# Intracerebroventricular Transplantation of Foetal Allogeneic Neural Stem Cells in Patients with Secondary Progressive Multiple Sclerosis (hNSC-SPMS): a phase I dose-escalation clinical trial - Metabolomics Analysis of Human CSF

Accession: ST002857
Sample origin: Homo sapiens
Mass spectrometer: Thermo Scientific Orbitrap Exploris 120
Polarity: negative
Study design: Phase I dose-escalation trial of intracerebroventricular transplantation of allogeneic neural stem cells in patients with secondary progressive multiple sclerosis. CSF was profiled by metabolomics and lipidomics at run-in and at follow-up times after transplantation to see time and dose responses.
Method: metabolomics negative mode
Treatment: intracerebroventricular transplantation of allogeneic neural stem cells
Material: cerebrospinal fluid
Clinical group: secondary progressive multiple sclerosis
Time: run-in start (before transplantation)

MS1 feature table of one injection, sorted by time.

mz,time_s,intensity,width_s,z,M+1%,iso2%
445.112,142,2.0e5,1,-,-,-
277.184,142,1.4e5,6,-,-,-
300.030,142,1.4e5,1,-,-,-
497.093,142,1.2e5,5,-,-,-
583.029,142,1.2e5,1,-,-,-
805.159,142,1.0e5,2,-,-,-
881.083,142,9.8e4,2,-,-,-
372.294,142,9.1e4,5,-,-,-
653.087,142,7.7e4,2,-,-,-
822.117,142,7.7e4,1,-,-,-
823.116,142,6.8e4,2,-,-,-
635.037,142,1.2e6,1,1,50,63
599.060,142,9.9e5,1,1,48,-
662.056,142,3.9e5,1,-,-,-
659.082,142,2.2e5,1,-,-,-
129.056,142,1.4e5,5,-,-,-
126.936,142,9.5e4,4,-,-,-
313.239,142,9.1e4,1,-,-,-
201.957,142,8.6e4,3,-,-,-
80.917,143,5.6e5,19,-,-,-
441.066,143,3.2e5,2,-,-,-
463.113,143,2.9e5,2,-,-,-
419.302,143,3.4e5,2,-,-,-
649.089,143,2.2e5,2,-,-,-
211.046,143,1.3e6,1,-,-,-
247.044,143,9.0e5,1,-,-,-
359.048,143,7.4e5,1,-,-,-
169.034,143,6.7e5,1,-,-,-
282.995,143,3.5e5,2,-,-,-
677.448,143,2.7e5,2,-,-,-
115.004,143,2.1e5,6,-,-,-
169.834,143,2.1e5,5,-,-,-
103.004,143,1.6e5,3,-,-,-
112.999,143,1.5e5,2,-,-,-
95.952,143,1.1e5,5,-,-,-
300.026,144,9.2e5,1,-,-,-
150.989,144,4.5e5,1,-,-,-
167.020,144,3.1e5,1,-,-,-
441.263,144,2.9e5,4,-,-,-
408.269,144,2.8e5,3,-,-,-
342.178,144,2.7e5,7,-,-,-
285.244,144,2.1e5,3,-,-,-
614.358,144,1.9e5,6,-,-,-
780.520,144,1.7e5,1,-,-,-
443.259,144,1.6e5,4,-,-,-
677.550,144,1.5e5,4,-,-,-
118.918,144,1.5e5,2,-,-,-
405.286,144,1.5e5,2,-,-,-
595.102,144,8.1e5,2,1,49,37
239.077,144,7.7e5,2,-,-,-
409.254,144,5.3e5,1,-,-,-
473.385,144,4.6e5,2,-,-,-
804.107,144,3.6e5,2,-,-,-
449.294,144,3.1e5,9,-,-,-
589.336,144,2.4e5,4,-,-,-
163.040,144,1.7e5,2,-,-,-
613.560,144,1.5e5,7,-,-,-
407.257,144,1.4e6,1,-,-,-
393.105,144,2.2e5,2,-,-,-
821.116,144,2.0e5,6,-,-,-
99.926,144,1.6e5,9,-,-,-
523.116,144,1.3e6,1,-,-,-
445.085,144,1.0e6,1,-,-,-
228.966,144,9.5e5,1,-,-,-
302.005,145,9.5e5,1,-,-,-
136.863,145,5.4e5,2,-,-,-
585.099,145,1.4e6,2,1,34,-
581.104,145,1.2e6,1,1,34,23
437.025,145,1.1e6,1,1,22,-
539.093,145,1.0e6,1,1,57,32
662.056,145,8.3e5,2,1,42,-
453.037,145,5.9e5,1,-,-,-
495.049,145,3.5e5,1,-,-,-
467.054,145,2.9e5,2,-,-,-
716.995,145,1.9e5,2,-,-,-
573.091,145,1.3e6,1,-,-,-
151.006,145,1.2e6,1,-,-,-
92.022,145,8.1e5,1,-,-,-
387.061,145,7.9e5,1,-,-,-
660.027,145,7.5e5,2,1,52,27
531.046,145,7.5e5,2,-,-,-
466.089,145,5.0e5,1,-,-,-
653.086,145,3.7e5,2,-,-,-
649.089,145,3.3e5,1,-,-,-
527.021,145,3.0e5,2,-,-,-
156.945,145,1.3e5,9,-,-,-
167.045,146,1.3e6,2,-,-,-
407.266,146,1.2e6,11,-,-,-
744.195,146,1.1e6,2,-,-,-
533.352,146,8.3e5,2,1,24,-
745.191,146,8.2e5,2,1,39,-
150.013,146,7.1e5,2,-,-,-
745.118,146,6.9e5,2,-,-,-
505.052,146,6.0e5,2,-,-,-
655.068,146,5.3e5,1,1,34,-
583.029,146,5.0e5,1,-,-,-
747.119,146,4.7e5,2,-,-,-
465.307,146,3.9e5,2,-,-,-
611.384,146,3.8e5,2,1,43,-
785.054,146,3.7e5,2,-,-,-
593.373,146,3.6e5,3,-,-,-
617.482,146,3.5e5,3,-,-,-
726.179,146,3.4e5,3,-,-,-
243.053,146,3.2e5,2,-,-,-
783.093,146,3.0e5,3,-,-,-
727.180,146,2.9e5,1,-,-,-
779.517,146,2.3e5,1,-,-,-
549.290,146,1.9e5,5,-,-,-
702.597,146,1.7e5,4,-,-,-
787.052,146,1.6e5,2,-,-,-
74.991,146,9.3e5,3,-,-,-
434.320,146,6.9e5,1,-,-,-
120.032,146,4.1e5,2,-,-,-
782.095,146,3.2e5,3,-,-,-
773.204,146,2.5e5,2,-,-,-
410.276,146,2.4e5,2,-,-,-
507.049,146,2.0e5,2,-,-,-
135.895,146,1.2e5,6,-,-,-
250.145,146,1.3e6,1,-,-,-
151.006,146,1.1e6,2,-,-,-
317.072,146,7.3e5,3,-,-,-
781.095,146,3.1e5,2,-,-,-
953.122,146,2.3e5,3,-,-,-
138.860,146,1.9e5,5,-,-,-
293.179,146,1.7e5,2,-,-,-
285.065,146,1.5e5,3,-,-,-
743.194,147,1.3e6,3,-,-,-
300.026,147,8.6e5,1,-,-,-
600.111,147,7.2e5,2,-,-,-
301.023,147,5.6e5,2,-,-,-
574.092,147,5.4e5,2,-,-,-
93.001,147,3.7e5,3,-,-,-
316.057,147,3.5e5,2,-,-,-
423.306,147,3.2e5,2,-,-,-
317.079,147,3.1e5,2,-,-,-
506.052,147,2.9e5,4,-,-,-
611.329,147,2.6e5,8,-,-,-
74.990,147,2.4e5,3,-,-,-
321.063,147,2.2e5,4,-,-,-
282.995,147,1.6e5,3,-,-,-
117.931,147,1.5e5,3,-,-,-
786.054,147,1.5e5,2,-,-,-
241.039,147,6.1e5,1,-,-,-
677.449,147,1.8e5,2,-,-,-
551.363,147,1.2e5,2,-,-,-
588.342,147,1.8e5,18,-,-,-
433.066,147,1.3e6,1,-,-,-
523.062,147,1.2e6,1,1,36,25
731.067,147,9.8e5,4,1,67,58
421.309,147,8.2e5,3,1,41,-
559.039,147,7.9e5,3,1,48,54
523.116,147,7.9e5,1,1,33,-
228.966,147,7.0e5,1,-,-,-
446.357,147,6.8e5,3,-,-,-
376.041,147,6.6e5,1,-,-,-
302.005,147,6.2e5,1,-,-,-
445.085,147,6.1e5,2,-,-,-
575.087,147,5.5e5,3,1,27,-
303.003,147,4.2e5,1,-,-,-
509.101,147,3.6e5,1,-,-,-
857.092,147,3.5e5,2,1,64,83
597.081,147,2.8e5,2,-,-,-
589.336,147,2.2e5,6,-,-,-
527.253,147,1.9e5,3,-,-,-
583.083,147,1.7e5,1,-,-,-
745.138,147,1.3e5,2,-,-,-
127.897,147,1.3e5,5,-,-,-
435.009,147,1.2e5,1,-,-,-
474.388,147,1.0e5,2,-,-,-
417.286,148,3.9e5,3,-,-,-
136.892,148,2.3e5,7,-,-,-
823.115,148,2.0e5,2,-,-,-
822.116,148,1.6e5,1,-,-,-
167.837,148,1.5e5,7,-,-,-
845.636,148,1.2e5,2,-,-,-
529.466,148,1.3e6,1,1,32,-
607.443,148,7.6e5,1,-,-,-
281.173,148,4.0e5,1,-,-,-
433.012,148,3.7e5,2,-,-,-
673.563,148,3.5e5,1,-,-,-
93.021,148,1.8e5,3,-,-,-
118.918,148,1.3e5,2,-,-,-
593.122,148,1.2e5,6,-,-,-
495.318,148,1.1e5,2,-,-,-
635.054,148,1.0e5,1,-,-,-
397.254,148,8.9e4,4,-,-,-
299.259,148,5.7e5,2,1,31,-
121.030,148,1.0e5,6,-,-,-
156.912,148,1.0e5,6,-,-,-
128.035,148,1.0e5,7,-,-,-
179.056,148,1.0e5,3,-,-,-
134.047,148,8.8e4,6,-,-,-
614.358,148,1.6e5,3,-,-,-
539.326,148,1.1e5,2,-,-,-
343.171,149,4.3e5,6,1,12,-
351.203,149,3.8e5,7,1,18,-
586.057,149,1.9e5,2,-,-,-
169.834,149,1.4e5,5,-,-,-
430.103,149,1.3e5,2,-,-,-
776.203,149,1.1e5,1,-,-,-
944.185,149,1.0e5,5,-,-,-
361.187,149,9.6e4,1,-,-,-
612.386,149,8.1e4,2,-,-,-
194.906,149,7.9e4,5,-,-,-
803.159,149,6.8e4,2,-,-,-
427.067,149,6.9e5,2,1,20,-
316.057,149,4.1e5,1,-,-,-
317.055,149,3.4e5,1,-,-,-
785.054,149,3.2e5,1,1,54,60
660.027,149,2.6e5,1,1,67,-
896.155,149,2.4e5,6,-,-,-
301.041,149,2.4e5,1,-,-,-
512.362,149,2.2e5,15,-,-,-
677.550,149,1.5e5,7,1,67,-
587.058,149,1.2e5,3,-,-,-
351.052,149,1.2e5,4,-,-,-
945.182,149,1.2e5,2,-,-,-
509.010,149,9.6e4,1,-,-,-
301.023,149,8.5e4,2,-,-,-
693.302,149,7.6e4,1,-,-,-
373.063,149,6.9e4,2,-,-,-
223.798,149,6.4e4,3,-,-,-
450.093,149,5.9e5,2,1,37,19
375.025,149,4.1e5,2,-,-,-
525.201,149,2.6e5,7,-,-,-
357.068,149,2.4e5,1,-,-,-
118.016,149,9.2e4,6,-,-,-
379.050,149,8.9e4,1,-,-,-
372.066,149,8.8e4,2,-,-,-
749.077,149,8.7e4,1,-,-,-
160.937,149,6.8e4,5,-,-,-
114.934,149,1.2e6,2,-,-,-
463.113,149,2.7e5,1,-,-,-
775.202,149,2.4e5,2,-,-,-
277.051,149,1.1e5,6,-,-,-
471.264,149,1.1e5,6,-,-,-
303.181,149,1.0e5,1,-,-,-
215.033,149,9.2e4,5,-,-,-
571.112,149,9.2e4,5,-,-,-
405.286,149,8.9e4,3,-,-,-
74.991,149,7.8e4,2,-,-,-
271.228,150,2.3e5,2,-,-,-
269.212,150,1.7e5,2,-,-,-
306.197,150,1.7e5,6,-,-,-
467.123,150,1.6e5,3,-,-,-
391.091,150,7.2e4,2,-,-,-
341.174,150,1.0e6,7,-,-,-
445.085,150,4.2e5,3,1,30,-
451.057,150,2.3e5,2,-,-,-
417.322,150,2.0e5,8,-,-,-
307.194,150,1.8e5,7,-,-,-
377.290,150,1.4e5,6,-,-,-
289.166,150,1.4e5,1,-,-,-
508.031,150,1.2e5,4,-,-,-
613.076,150,1.2e5,2,-,-,-
377.299,150,1.1e5,3,-,-,-
614.076,150,9.3e4,1,-,-,-
649.053,150,9.2e4,1,-,-,-
367.222,150,7.2e4,4,-,-,-
779.571,150,7.0e4,5,-,-,-
493.069,150,6.7e5,1,1,29,23
510.060,150,4.6e5,2,1,37,21
392.309,150,3.0e5,5,-,-,-
487.034,150,2.7e5,2,1,30,-
672.150,150,1.9e5,2,-,-,-
161.914,150,1.5e5,5,-,-,-
342.173,150,8.1e4,2,-,-,-
221.121,151,3.6e5,6,-,-,-
579.125,151,2.9e5,2,1,47,32
586.058,151,2.1e5,1,-,-,-
723.108,151,1.8e5,2,-,-,-
562.036,151,1.4e5,3,-,-,-
275.036,151,1.4e5,6,-,-,-
673.150,151,1.3e5,2,-,-,-
725.105,151,1.2e5,1,-,-,-
537.383,151,1.0e5,4,-,-,-
158.871,151,9.2e4,7,-,-,-
403.325,151,8.3e4,5,-,-,-
709.055,151,6.8e4,2,-,-,-
645.130,151,1.0e6,3,1,56,74
357.014,151,7.8e5,3,1,21,20
259.119,151,4.4e5,1,-,-,-
277.130,151,2.3e5,1,-,-,-
385.146,151,1.7e5,1,-,-,-
341.270,151,1.7e5,1,-,-,-
277.184,151,1.1e5,6,-,-,-
349.169,151,1.1e5,1,-,-,-
171.139,151,9.0e4,6,-,-,-
555.482,151,8.6e5,1,1,38,-
263.202,151,7.3e5,1,-,-,-
597.081,151,5.4e5,1,1,41,40
633.058,151,3.3e5,1,1,54,72
633.459,151,2.9e5,1,-,-,-
573.091,151,2.9e5,2,1,42,57
307.189,151,2.5e5,1,-,-,-
449.295,151,2.4e5,6,-,-,-
593.497,151,2.4e5,1,-,-,-
537.114,151,1.4e5,2,-,-,-
585.528,151,1.4e5,6,-,-,-
342.178,151,1.3e5,7,-,-,-
600.110,151,1.3e5,2,1,48,-
485.271,151,1.2e5,4,-,-,-
321.174,151,1.1e5,1,-,-,-
443.259,151,9.9e4,5,-,-,-
650.125,151,8.3e4,2,-,-,-
255.088,151,7.9e4,5,-,-,-
729.141,151,7.8e4,1,-,-,-
943.184,151,7.7e4,4,-,-,-
291.200,151,7.4e4,4,-,-,-
669.120,151,2.8e5,3,1,55,34
705.097,151,1.7e5,2,1,70,75
94.925,151,7.2e4,5,-,-,-
419.151,151,6.7e4,2,-,-,-
367.262,152,1.2e6,6,1,22,4
306.201,152,3.1e5,6,-,-,-
462.116,152,8.9e4,3,-,-,-
809.044,152,7.9e4,2,1,72,-
84.951,152,7.4e4,5,-,-,-
466.310,152,7.0e4,3,-,-,-
187.098,152,6.8e4,3,-,-,-
149.010,152,8.8e5,2,-,-,-
366.269,152,7.2e5,6,-,-,-
417.341,152,5.3e5,6,1,24,-
329.288,152,1.4e5,5,-,-,-
535.413,152,1.1e5,6,-,-,-
157.123,152,9.8e4,6,-,-,-
474.388,152,6.9e4,4,-,-,-
168.989,152,6.7e4,2,-,-,-
347.244,152,8.5e5,1,1,16,-
662.056,152,7.7e5,1,1,51,27
536.381,152,2.5e5,6,-,-,-
595.102,152,2.5e5,2,-,-,-
88.004,152,1.8e5,5,-,-,-
261.134,152,1.3e5,1,-,-,-
256.236,152,1.1e5,6,-,-,-
526.203,152,9.3e4,6,-,-,-
227.202,152,9.0e4,3,-,-,-
227.015,152,7.0e4,2,-,-,-
575.070,152,1.1e6,1,1,37,66
557.059,152,1.0e6,1,1,33,51
567.088,152,7.6e5,1,1,38,18
659.081,152,7.2e5,1,1,46,32
602.089,152,5.8e5,1,1,42,29
377.004,152,3.3e5,1,-,-,-
761.328,152,2.8e5,1,-,-,-
716.996,152,2.2e5,1,-,-,-
645.066,152,2.1e5,1,-,-,-
509.010,152,1.9e5,1,-,-,-
579.068,152,1.1e5,4,-,-,-
393.296,152,1.0e5,5,-,-,-
146.035,152,9.3e4,4,-,-,-
411.170,152,9.0e4,6,-,-,-
586.532,152,6.7e4,2,-,-,-
213.186,153,1.1e6,1,1,14,-
315.058,153,4.7e5,1,-,-,-
543.481,153,3.1e5,1,1,43,-
575.175,153,2.4e5,1,-,-,-
293.179,153,1.3e5,6,-,-,-
248.582,153,1.3e5,6,-,-,-
372.294,153,1.0e5,5,-,-,-
526.059,153,1.2e5,1,-,-,-
281.249,153,1.2e5,5,-,-,-
596.103,153,9.4e4,2,-,-,-
510.060,153,9.4e5,1,1,32,17
487.034,153,5.3e5,1,-,-,-
650.089,153,4.6e5,1,-,-,-
659.027,153,3.5e5,3,1,54,38
226.007,153,3.3e5,1,-,-,-
676.108,153,2.8e5,1,1,42,17
785.054,153,2.4e5,1,-,-,-
652.086,153,2.3e5,1,1,59,-
787.051,153,1.8e5,1,1,55,-
392.317,153,1.5e5,6,-,-,-
451.058,153,1.5e5,1,-,-,-
80.002,153,7.3e4,4,-,-,-
573.107,153,7.0e4,3,-,-,-
136.863,154,4.9e5,9,-,-,-
786.054,154,2.1e5,1,-,-,-
227.022,154,1.2e6,1,-,-,-
725.087,154,1.1e6,1,1,47,68
301.023,154,8.8e5,1,-,-,-
321.063,154,7.4e5,1,-,-,-
359.047,154,7.3e5,2,-,-,-
297.153,154,6.7e5,6,-,-,-
451.040,154,4.8e5,1,-,-,-
729.084,154,4.6e5,2,-,-,-
469.283,154,4.0e5,2,-,-,-
91.021,154,1.1e6,1,-,-,-
226.062,154,1.1e6,1,-,-,-
285.065,154,8.9e5,1,-,-,-
103.040,154,6.2e5,1,-,-,-
728.084,154,6.0e5,1,-,-,-
74.990,154,5.9e5,2,-,-,-
236.096,154,5.1e5,2,-,-,-
127.001,154,5.0e5,1,-,-,-
211.046,154,4.9e5,2,-,-,-
300.026,154,4.8e5,1,-,-,-
74.991,154,4.2e5,2,-,-,-
242.038,154,3.7e5,2,-,-,-
275.054,154,3.4e5,3,-,-,-
